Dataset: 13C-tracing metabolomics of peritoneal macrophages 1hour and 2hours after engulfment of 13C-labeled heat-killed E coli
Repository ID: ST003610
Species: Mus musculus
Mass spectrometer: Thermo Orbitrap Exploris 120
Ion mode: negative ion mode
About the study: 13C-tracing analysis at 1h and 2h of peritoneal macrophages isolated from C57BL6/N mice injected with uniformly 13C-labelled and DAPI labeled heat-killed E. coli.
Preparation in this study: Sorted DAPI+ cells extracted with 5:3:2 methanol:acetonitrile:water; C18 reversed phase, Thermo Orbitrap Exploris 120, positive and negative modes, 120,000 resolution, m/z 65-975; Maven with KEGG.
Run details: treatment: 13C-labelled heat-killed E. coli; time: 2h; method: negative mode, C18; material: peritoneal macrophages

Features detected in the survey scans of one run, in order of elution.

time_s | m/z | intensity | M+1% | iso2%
129 | 253.144 | 3.0e5 | - | -
129 | 841.579 | 2.8e5 | - | -
129 | 93.824 | 2.1e5 | - | -
129 | 587.239 | 1.9e5 | - | -
129 | 545.264 | 1.7e5 | - | -
129 | 368.164 | 1.5e5 | - | -
129 | 160.038 | 1.5e5 | - | -
129 | 244.200 | 1.0e5 | - | -
129 | 219.088 | 1.0e5 | - | -
129 | 225.150 | 5.2e5 | - | -
129 | 378.294 | 4.9e5 | - | -
129 | 481.115 | 1.7e5 | - | -
129 | 641.358 | 1.6e5 | - | -
129 | 598.370 | 1.3e5 | - | -
129 | 428.184 | 1.0e5 | - | -
129 | 426.876 | 4.9e5 | - | -
129 | 127.040 | 4.2e5 | - | -
129 | 731.569 | 4.0e5 | - | -
129 | 318.905 | 3.3e5 | - | -
129 | 623.347 | 3.3e5 | - | -
129 | 665.448 | 3.1e5 | - | -
129 | 490.892 | 2.2e5 | - | -
129 | 65.275 | 2.1e5 | - | -
129 | 503.162 | 1.7e5 | - | -
129 | 385.171 | 1.5e5 | - | -
129 | 569.282 | 1.1e5 | - | -
130 | 243.197 | 6.7e5 | - | -
130 | 353.207 | 5.3e5 | - | -
130 | 83.050 | 4.9e5 | - | -
130 | 375.309 | 4.3e5 | - | -
130 | 481.302 | 3.9e5 | - | -
130 | 488.895 | 3.8e5 | - | -
130 | 732.571 | 3.1e5 | - | -
130 | 183.139 | 2.9e5 | - | -
130 | 422.150 | 2.9e5 | - | -
130 | 866.591 | 2.9e5 | - | -
130 | 432.868 | 2.9e5 | - | -
130 | 611.329 | 2.5e5 | - | -
130 | 390.329 | 2.5e5 | - | -
130 | 474.880 | 2.3e5 | 77 | -
130 | 522.391 | 2.0e5 | - | -
130 | 421.299 | 2.0e5 | - | -
130 | 395.239 | 1.8e5 | - | -
130 | 425.175 | 1.8e5 | - | -
130 | 228.990 | 1.8e5 | - | -
130 | 439.184 | 1.5e5 | - | -
130 | 407.283 | 1.5e5 | - | -
130 | 625.399 | 1.3e5 | - | -
130 | 94.981 | 1.2e5 | - | -
130 | 781.592 | 1.1e5 | - | -
130 | 120.032 | 5.0e5 | - | -
130 | 194.176 | 4.2e5 | - | -
130 | 423.145 | 2.0e5 | - | -
130 | 828.569 | 1.4e5 | - | -
130 | 192.169 | 1.4e5 | - | -
130 | 467.232 | 6.4e5 | - | -
130 | 408.269 | 5.4e5 | - | -
130 | 521.219 | 3.4e5 | - | -
130 | 726.544 | 1.9e5 | - | -
130 | 820.967 | 1.7e5 | - | -
130 | 91.305 | 1.6e5 | - | -
130 | 132.868 | 1.6e5 | - | -
130 | 390.336 | 1.5e5 | - | -
130 | 503.209 | 1.5e5 | - | -
131 | 314.078 | 5.8e5 | - | -
131 | 368.219 | 5.5e5 | - | -
131 | 479.118 | 3.8e5 | 43 | -
131 | 537.310 | 2.1e5 | - | -
131 | 445.248 | 1.8e5 | - | -
131 | 241.074 | 1.2e5 | - | -
131 | 91.022 | 4.7e5 | - | -
131 | 297.047 | 3.6e5 | - | -
131 | 392.292 | 2.1e5 | - | -
131 | 820.599 | 2.0e5 | - | -
131 | 579.412 | 2.0e5 | - | -
131 | 645.532 | 5.4e5 | 53 | -
131 | 404.292 | 5.1e5 | - | -
131 | 688.581 | 4.0e5 | - | -
131 | 413.166 | 3.3e5 | - | -
131 | 515.235 | 1.9e5 | - | -
131 | 598.370 | 1.8e5 | - | -
131 | 281.249 | 1.8e5 | - | -
131 | 806.498 | 1.5e5 | - | -
131 | 594.391 | 1.1e5 | - | -
131 | 602.346 | 5.0e5 | - | -
131 | 299.045 | 1.4e5 | - | -
132 | 381.195 | 5.9e5 | - | -
132 | 687.579 | 5.3e5 | - | -
132 | 521.397 | 5.0e5 | - | -
132 | 417.268 | 4.2e5 | - | -
132 | 611.037 | 2.8e5 | - | -
132 | 409.262 | 2.5e5 | - | -
132 | 227.202 | 2.5e5 | - | -
132 | 763.588 | 2.4e5 | - | -
132 | 367.168 | 2.3e5 | - | -
132 | 854.591 | 1.9e5 | - | -
132 | 369.158 | 1.5e5 | - | -
132 | 597.021 | 1.4e5 | - | -
132 | 389.287 | 5.7e5 | 37 | -
132 | 580.360 | 3.6e5 | - | -
